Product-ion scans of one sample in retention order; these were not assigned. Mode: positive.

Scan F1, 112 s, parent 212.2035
# Product m/z  Intensity
72.039  999
98.909  100
136.092  228
152.139  117
153.163  121
155.135  40
166.072  184
189.166  43
194.126  23
195.147  481

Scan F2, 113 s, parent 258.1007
# Product m/z  Intensity
92.059  17
136.986  21
150.970  24
167.831  18
168.061  23
189.838  25
190.219  20
224.105  19
258.097  999

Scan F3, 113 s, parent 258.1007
# Product m/z  Intensity
145.152  55
162.162  315
188.040  399
240.238  999
241.259  212

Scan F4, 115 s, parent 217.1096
# Product m/z  Intensity
95.924  21
111.044  63
155.071  272
173.081  178
176.956  21
186.166  25
217.108  999

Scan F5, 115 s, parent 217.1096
# Product m/z  Intensity
82.943  51
157.158  59
158.029  113
173.168  999
175.195  27
199.248  801
200.123  26

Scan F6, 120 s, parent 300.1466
# Product m/z  Intensity
112.137  92
128.028  187
147.119  162
212.202  161
225.889  193
232.141  256
240.123  302
241.303  318
255.197  125
265.201  85
269.312  264
271.258  160
282.701  978
283.338  999

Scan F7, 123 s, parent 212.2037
# Product m/z  Intensity
136.149  999
140.007  150
165.175  59
180.215  77
194.127  212

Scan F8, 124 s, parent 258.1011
# Product m/z  Intensity
90.949  22
127.974  19
131.041  19
133.874  22
186.133  18
202.985  18
230.269  23
255.739  18
258.097  999

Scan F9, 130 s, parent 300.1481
# Product m/z  Intensity
122.101  368
203.243  414
221.008  253
228.216  221
232.232  331
240.195  580
243.202  333
272.200  549
281.137  441
282.220  999

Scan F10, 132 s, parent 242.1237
# Product m/z  Intensity
59.987  29
86.072  41
123.084  41
198.096  114
205.113  222
206.012  163
224.124  999
225.059  792

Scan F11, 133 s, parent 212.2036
# Product m/z  Intensity
140.182  665
142.118  223
155.163  644
164.144  183
182.106  321
194.121  999

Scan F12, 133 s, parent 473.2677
# Product m/z  Intensity
165.128  293
251.185  135
259.129  150
324.096  244
327.175  145
337.307  199
357.184  999
389.707  155
412.316  252
415.155  446
416.140  181
417.247  241
436.944  163
455.277  353

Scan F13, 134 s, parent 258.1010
# Product m/z  Intensity
103.992  14
160.136  12
162.874  13
166.084  11
204.798  14
258.098  999

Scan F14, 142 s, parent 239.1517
# Product m/z  Intensity
133.087  999
151.098  99
177.113  112

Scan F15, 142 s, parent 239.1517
# Product m/z  Intensity
89.056  293
133.101  999
151.107  137
177.157  226
195.227  88
203.249  36
221.170  248

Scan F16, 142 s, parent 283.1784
# Product m/z  Intensity
90.923  32
100.015  37
131.042  39
133.087  999
164.922  65
177.113  219
190.038  50
195.899  32
233.051  35
239.151  59
241.099  88
254.251  32
259.142  33
283.176  92

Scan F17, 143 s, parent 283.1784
# Product m/z  Intensity
89.079  717
133.086  917
177.172  999
195.175  133
221.215  92
239.127  195
239.847  32
255.141  23
265.324  262

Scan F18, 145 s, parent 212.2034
# Product m/z  Intensity
55.026  79
67.058  102
109.113  40
132.027  155
138.077  527
153.149  145
154.054  281
170.108  129
179.131  999
184.151  129
194.203  699

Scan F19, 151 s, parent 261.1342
# Product m/z  Intensity
161.045  253
179.188  251
193.140  182
199.092  93
203.202  248
205.074  232
217.227  312
229.227  627
234.207  51
243.125  999
244.242  157

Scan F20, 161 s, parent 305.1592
# Product m/z  Intensity
104.054  38
173.032  99
217.249  80
223.036  110
234.166  46
237.255  64
247.145  51
259.231  55
273.258  100
275.196  119
287.173  999
288.124  192
296.255  44
297.079  37

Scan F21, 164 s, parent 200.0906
# Product m/z  Intensity
139.140  999
139.955  126
159.118  279
171.159  101

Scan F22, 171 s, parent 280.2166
# Product m/z  Intensity
147.094  177
149.176  477
150.013  117
202.188  57
205.138  178
205.935  446
209.185  148
210.109  113
222.052  479
226.273  227
244.304  268
252.021  219
262.189  532
263.227  999

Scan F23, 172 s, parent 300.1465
# Product m/z  Intensity
184.073  91
198.227  119
199.143  93
223.256  61
225.145  50
228.112  40
254.066  187
271.146  89
282.218  490
283.232  999

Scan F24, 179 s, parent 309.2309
# Product m/z  Intensity
100.989  138
115.037  101
116.998  999
135.140  28
140.030  31
175.163  762
218.197  25
233.206  328
249.084  29
251.179  274
273.209  38
277.134  44
291.009  171
292.228  69

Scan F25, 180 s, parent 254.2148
# Product m/z  Intensity
95.123  56
113.136  201
129.012  133
147.152  90
168.176  124
179.200  343
184.163  443
219.249  54
236.209  999
237.264  390

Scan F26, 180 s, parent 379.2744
# Product m/z  Intensity
117.847  27
120.885  26
138.142  27
178.201  33
280.229  142
282.245  999
318.224  928
341.288  27
343.301  132
354.742  29
361.863  33
379.277  298

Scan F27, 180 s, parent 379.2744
# Product m/z  Intensity
280.299  32
282.257  208
318.249  999
319.293  34
341.378  83
343.365  498
362.166  35

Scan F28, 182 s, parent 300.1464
# Product m/z  Intensity
126.099  8
137.833  7
177.097  7
178.799  9
193.169  8
225.055  8
234.051  9
254.213  105
255.216  20
282.244  16
287.919  7
297.746  8
300.146  999

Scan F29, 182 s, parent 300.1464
# Product m/z  Intensity
85.119  32
147.171  61
177.154  90
239.260  45
240.218  114
254.282  999
255.235  182
256.304  27
257.208  22
265.318  35
283.281  650

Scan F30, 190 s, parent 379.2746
# Product m/z  Intensity
158.958  21
264.236  33
280.228  108
282.244  589
318.224  999
363.682  25
379.276  309

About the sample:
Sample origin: Homo sapiens
Instrument: LTQ Orbitrap Velos
Preparation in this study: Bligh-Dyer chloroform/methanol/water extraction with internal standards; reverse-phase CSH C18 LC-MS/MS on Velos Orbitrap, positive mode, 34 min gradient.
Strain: HEK293T
Material: cells
Time: 48 h
Study: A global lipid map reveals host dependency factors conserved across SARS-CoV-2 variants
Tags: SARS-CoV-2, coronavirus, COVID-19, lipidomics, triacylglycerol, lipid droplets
